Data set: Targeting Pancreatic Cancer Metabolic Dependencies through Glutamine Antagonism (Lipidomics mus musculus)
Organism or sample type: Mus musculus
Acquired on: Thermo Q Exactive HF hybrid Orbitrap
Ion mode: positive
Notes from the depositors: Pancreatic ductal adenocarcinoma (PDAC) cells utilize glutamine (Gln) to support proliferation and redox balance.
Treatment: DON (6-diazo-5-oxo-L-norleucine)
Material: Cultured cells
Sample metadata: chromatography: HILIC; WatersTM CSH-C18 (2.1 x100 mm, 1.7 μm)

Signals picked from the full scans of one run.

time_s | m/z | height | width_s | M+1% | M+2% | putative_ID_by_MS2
959 | 589.555 | 2.7e5 | 8 | 45 | - |
959 | 806.621 | 2.5e5 | 12 | 55 | 13 |
959 | 671.558 | 2.1e5 | 10 | 40 | 8 |
960 | 763.553 | 3.4e5 | 11 | 44 | 11 |
960 | 705.500 | 2.8e5 | 11 | 48 | 12 |
960 | 792.605 | 2.1e5 | 11 | 54 | 17 |
962 | 785.619 | 2.0e5 | 5 | 57 | - |
963 | 812.697 | 1.6e6 | 6 | 53 | 15 | HexCer 42:1;O2, C48H93NO8 [M+H]+
963 | 834.679 | 1.6e6 | 6 | 54 | 15 |
963 | 794.686 | 2.3e5 | 6 | - | - |
964 | 648.629 | 3.0e6 | 6 | 44 | 9 | Cer 42:2;O2, C42H81NO3 [M+H]+
964 | 706.682 | 1.9e6 | 6 | 51 | 12 |
964 | 670.611 | 1.8e6 | 6 | 45 | 11 |
964 | 630.618 | 1.3e6 | 6 | 39 | - |
964 | 817.715 | 5.7e5 | 6 | 53 | - |
967 | 594.582 | 3.9e6 | 4 | 43 | 8 |
967 | 652.635 | 3.5e6 | 4 | 44 | 9 |
967 | 622.613 | 1.2e6 | 6 | 40 | 9 |
967 | 906.259 | 1.1e6 | 8 | 85 | 70 |
967 | 947.285 | 8.5e5 | 9 | 90 | 71 |
967 | 681.687 | 8.1e5 | 4 | 49 | 13 |
967 | 644.595 | 7.9e5 | 6 | 44 | - |
967 | 680.666 | 7.4e5 | 6 | 43 | 9 |
967 | 695.702 | 7.2e5 | 4 | 50 | - |
967 | 604.603 | 5.3e5 | 6 | 48 | - |
967 | 616.564 | 4.6e5 | 6 | 43 | - |
972 | 830.699 | 1.9e5 | 9 | 47 | 14 |
975 | 650.645 | 9.4e5 | 5 | 50 | 12 |
975 | 672.627 | 5.0e5 | 5 | 47 | 9 |
975 | 708.698 | 4.3e5 | 4 | 45 | 12 |
977 | 846.292 | 9.2e5 | 10 | 81 | 63 |
977 | 624.629 | 4.9e5 | 5 | 41 | - |
977 | 887.319 | 4.2e5 | 9 | 80 | 60 |
977 | 646.611 | 2.5e5 | 5 | 43 | - |
977 | 682.682 | 2.0e5 | 5 | 47 | - |
980 | 814.671 | 1.6e6 | 5 | 60 | 18 |
980 | 819.626 | 7.0e5 | 5 | 61 | 19 |
980 | 855.697 | 4.1e5 | 5 | 64 | 16 |
984 | 843.731 | 1.8e5 | 6 | 57 | - |
985 | 980.278 | 3.9e5 | 5 | 92 | 83 |
985 | 1021.305 | 3.6e5 | 5 | 99 | 86 |
989 | 642.604 | 2.0e5 | 9 | 40 | 8 |
989 | 583.566 | 1.7e5 | 5 | 37 | - |
990 | 609.582 | 4.2e5 | 6 | 42 | 9 |
990 | 631.564 | 3.3e5 | 8 | 42 | 7 |
995 | 672.627 | 1.0e6 | 7 | 46 | 12 |
997 | 650.645 | 1.5e6 | 7 | 49 | 11 | Cer 42:1;O2, C42H83NO3 [M+H]+
997 | 708.698 | 1.2e6 | 5 | 51 | 12 |
997 | 632.634 | 6.6e5 | 5 | 46 | - |
997 | 920.311 | 3.5e5 | 7 | 87 | 71 |
997 | 961.338 | 2.0e5 | 7 | 91 | 78 |
1001 | 1054.297 | 4.7e5 | 6 | 106 | 94 |
1001 | 1095.324 | 4.6e5 | 6 | 104 | 92 |
1004 | 853.682 | 2.2e6 | 5 | 63 | 19 |
1004 | 812.655 | 1.7e6 | 5 | 60 | 18 |
1004 | 795.629 | 4.4e5 | 5 | 65 | 17 |
1004 | 817.610 | 4.0e5 | 5 | 58 | 19 |
1004 | 882.733 | 2.2e5 | 7 | 72 | - |
1006 | 652.661 | 5.1e5 | 5 | 46 | 9 |
1006 | 710.714 | 2.4e5 | 5 | 47 | - |
1006 | 674.642 | 2.3e5 | 5 | 47 | - |
1012 | 721.478 | 2.7e5 | 12 | 50 | 11 |
1015 | 1129.317 | 9.7e5 | 6 | 92 | 60 |
1015 | 1128.316 | 8.4e5 | 6 | - | - |
1015 | 1169.342 | 7.9e5 | 6 | 111 | - |
1029 | 1202.334 | 1.4e6 | 5 | 115 | - |
1029 | 1243.360 | 1.2e6 | 5 | 121 | - |
1029 | 537.879 | 2.1e5 | 5 | - | - |
1041 | 1276.353 | 1.8e6 | 6 | 125 | - |
1041 | 1317.379 | 1.5e6 | 6 | 125 | - |
1044 | 792.707 | 6.5e5 | 11 | 52 | 16 |
1044 | 766.692 | 4.3e5 | 7 | 52 | - |
1044 | 807.718 | 2.7e5 | 7 | 58 | 14 |
1045 | 833.734 | 4.2e5 | 11 | 57 | 16 |
1047 | 818.723 | 4.5e5 | 14 | - | - |
1047 | 859.749 | 3.0e5 | 14 | 59 | 19 |
1050 | 819.726 | 2.7e5 | 14 | - | - |
1052 | 1351.372 | 2.8e6 | 6 | 110 | 85 |
1052 | 1350.371 | 2.0e6 | 6 | - | - |
1052 | 1391.397 | 1.6e6 | 6 | 135 | - |
1052 | 920.770 | 2.7e5 | 6 | 59 | - |
1052 | 894.754 | 2.4e5 | 7 | 60 | - |
1056 | 844.738 | 2.8e5 | 15 | 57 | - |
1056 | 885.765 | 1.8e5 | 15 | 63 | - |
1060 | 870.754 | 2.4e5 | 12 | 59 | - |
1060 | 896.770 | 2.1e5 | 9 | 76 | - |
1061 | 1425.390 | 2.9e6 | 6 | 113 | 91 |
1061 | 1424.390 | 2.0e6 | 6 | - | - |
1061 | 1465.416 | 1.4e6 | 6 | 143 | - |
1065 | 820.739 | 2.6e6 | 7 | 57 | 17 | TG 48:2, C51H94O6 [M+NH4]+
1065 | 794.723 | 1.5e6 | 7 | 52 | 16 |
1065 | 861.765 | 1.4e6 | 7 | 59 | 19 |
1065 | 835.749 | 8.2e5 | 7 | 56 | 17 |
1065 | 768.707 | 3.9e5 | 6 | 53 | 12 |
1065 | 825.694 | 3.1e5 | 7 | 56 | 13 |
1065 | 890.816 | 2.3e5 | 9 | 61 | 21 |
1065 | 809.734 | 2.0e5 | 6 | 51 | - |
1065 | 904.832 | 1.9e5 | 9 | 63 | 24 |
1066 | 846.754 | 1.9e6 | 10 | 58 | 18 | TG 50:3, C53H96O6 [M+NH4]+
1066 | 887.780 | 1.0e6 | 10 | 62 | 20 |
1066 | 851.709 | 2.3e5 | 10 | 57 | 18 |
1069 | 913.796 | 4.1e5 | 12 | 58 | - |
1070 | 1498.409 | 1.7e6 | 6 | 145 | - |
1070 | 1539.434 | 1.2e6 | 6 | 144 | - |
1070 | 872.769 | 8.5e5 | 12 | 58 | - |
1070 | 948.800 | 4.4e5 | 6 | 60 | - |
1070 | 898.785 | 3.4e5 | 14 | 63 | - |
1070 | 922.784 | 3.3e5 | 6 | 67 | - |
1070 | 868.796 | 2.2e5 | 4 | - | - |
1070 | 989.827 | 2.0e5 | 6 | 70 | - |
1074 | 808.739 | 2.7e5 | 8 | 56 | - |
1076 | 860.770 | 3.2e5 | 10 | - | - |
1076 | 778.728 | 1.9e5 | 12 | 57 | 15 |
1078 | 924.801 | 3.0e5 | 6 | 68 | - |
1079 | 1614.454 | 1.4e6 | 6 | 123 | - |
1079 | 1572.428 | 1.2e6 | 6 | 155 | - |
1079 | 1613.453 | 8.7e5 | 6 | - | - |
1079 | 880.774 | 4.5e5 | 6 | 68 | - |
1079 | 921.801 | 2.5e5 | 6 | 71 | - |
1079 | 906.790 | 1.8e5 | 9 | 68 | - |
1083 | 829.798 | 8.6e6 | 7 | 55 | - |
1083 | 848.770 | 5.1e6 | 8 | 63 | 18 | TG 50:2, C53H98O6 [M+NH4]+
1083 | 870.825 | 3.7e6 | 7 | 56 | - |
1083 | 889.796 | 2.3e6 | 8 | 61 | 19 |
1083 | 899.876 | 9.5e5 | 7 | - | - |
1083 | 834.753 | 8.0e5 | 7 | - | - |
1083 | 828.792 | 5.6e5 | 5 | - | - |
1083 | 853.725 | 5.0e5 | 8 | 62 | 17 |
1083 | 918.848 | 4.5e5 | 8 | 82 | 23 |
1083 | 932.863 | 4.3e5 | 8 | 63 | 23 |
1083 | 944.863 | 3.5e5 | 8 | 75 | 31 |
1083 | 892.832 | 2.4e5 | 6 | 62 | - |
1083 | 827.710 | 2.0e5 | 6 | 62 | - |
1085 | 874.785 | 4.1e6 | 8 | 63 | 19 |
1085 | 822.755 | 2.3e6 | 6 | 54 | 17 | TG 48:1, C51H96O6 [M+NH4]+
1085 | 915.812 | 1.7e6 | 8 | 66 | 20 |
1085 | 863.781 | 1.0e6 | 6 | 58 | 17 |
1085 | 796.739 | 5.4e5 | 6 | 56 | - |
1085 | 879.740 | 3.9e5 | 8 | 65 | 19 |
1085 | 958.879 | 2.9e5 | 8 | 66 | 25 |
1085 | 837.766 | 2.5e5 | 6 | 54 | - |
1085 | 906.848 | 2.0e5 | 6 | 71 | - |
1086 | 900.801 | 1.2e6 | 8 | 63 | 20 |
1086 | 941.827 | 4.7e5 | 8 | 70 | 24 |
1086 | 882.790 | 3.8e5 | 8 | 57 | 23 |
1086 | 923.817 | 2.0e5 | 8 | 69 | - |
1088 | 1646.446 | 9.1e5 | 6 | 154 | - |
1088 | 1687.472 | 6.3e5 | 6 | 164 | - |
1088 | 896.827 | 5.6e5 | 4 | 71 | - |
1088 | 856.775 | 3.2e5 | 6 | 58 | - |
1088 | 897.802 | 1.9e5 | 6 | 62 | - |
1089 | 926.816 | 2.0e5 | 12 | - | - |
1092 | 862.785 | 5.7e5 | 6 | - | - |
1092 | 888.801 | 4.1e5 | 6 | - | - |
1092 | 690.618 | 2.7e5 | 5 | 52 | - |
1092 | 369.351 | 2.4e5 | 5 | 25 | - |
1092 | 929.827 | 1.9e5 | 6 | 59 | 18 |
1093 | 806.759 | 1.1e6 | 6 | 58 | 17 |
1093 | 780.744 | 7.1e5 | 6 | 60 | 17 |
1093 | 847.786 | 5.9e5 | 6 | 55 | 16 |
1093 | 821.770 | 4.4e5 | 6 | 57 | 16 |
1093 | 836.770 | 3.1e5 | 8 | - | - |
1093 | 535.508 | 2.0e5 | 6 | 39 | - |
1094 | 1720.465 | 6.9e5 | 5 | 166 | - |
1094 | 832.775 | 6.6e5 | 9 | 60 | 20 |
1094 | 1761.491 | 5.3e5 | 5 | 159 | - |
1094 | 873.801 | 3.6e5 | 9 | 55 | 18 |
1096 | 934.822 | 2.5e5 | 6 | 73 | - |
1097 | 908.806 | 6.1e5 | 7 | 69 | - |
1097 | 949.832 | 3.6e5 | 7 | 66 | - |
1098 | 882.790 | 2.4e5 | 5 | - | - |
1100 | 943.843 | 1.5e6 | 7 | 65 | 23 |
1101 | 876.801 | 5.1e6 | 6 | 63 | 21 | TG 52:2, C55H102O6 [M+NH4]+
1101 | 902.817 | 4.2e6 | 7 | 65 | 21 | TG 54:3, C57H104O6 [M+NH4]+
1101 | 850.785 | 2.3e6 | 6 | 59 | 18 |
1101 | 917.827 | 1.8e6 | 6 | 66 | 19 |
1101 | 891.812 | 7.5e5 | 6 | 64 | 18 |
1101 | 1836.510 | 7.3e5 | 6 | 132 | - |
1101 | 1794.483 | 5.4e5 | 6 | 171 | - |
1101 | 881.756 | 5.3e5 | 6 | 58 | 21 |
1101 | 907.772 | 4.6e5 | 7 | 63 | 19 |
1101 | 946.879 | 4.2e5 | 6 | 55 | 18 |
1101 | 1835.509 | 4.0e5 | 6 | - | - |
1101 | 960.894 | 3.8e5 | 6 | 66 | 27 |
1101 | 972.894 | 3.0e5 | 7 | 68 | 27 |
1101 | 986.910 | 2.4e5 | 7 | 70 | 25 |
1101 | 920.863 | 2.4e5 | 6 | 57 | - |
1101 | 934.879 | 2.3e5 | 6 | 54 | - |
1101 | 855.741 | 2.0e5 | 6 | 65 | - |
1103 | 369.351 | 1.3e6 | 6 | 30 | - |
1103 | 824.770 | 5.7e5 | 6 | 63 | 17 |
1103 | 928.832 | 3.5e5 | 7 | 64 | 21 |
1103 | 640.602 | 3.3e5 | 6 | 43 | - |
1103 | 858.791 | 3.3e5 | 15 | 51 | - |
1103 | 820.775 | 2.4e5 | 8 | - | - |
1103 | 865.797 | 2.1e5 | 6 | 57 | - |
1104 | 910.821 | 6.3e5 | 6 | 60 | 21 |
1104 | 924.858 | 4.9e5 | 6 | 66 | - |
1104 | 666.618 | 4.1e5 | 6 | 47 | - |
1104 | 951.848 | 3.0e5 | 6 | 71 | 26 |
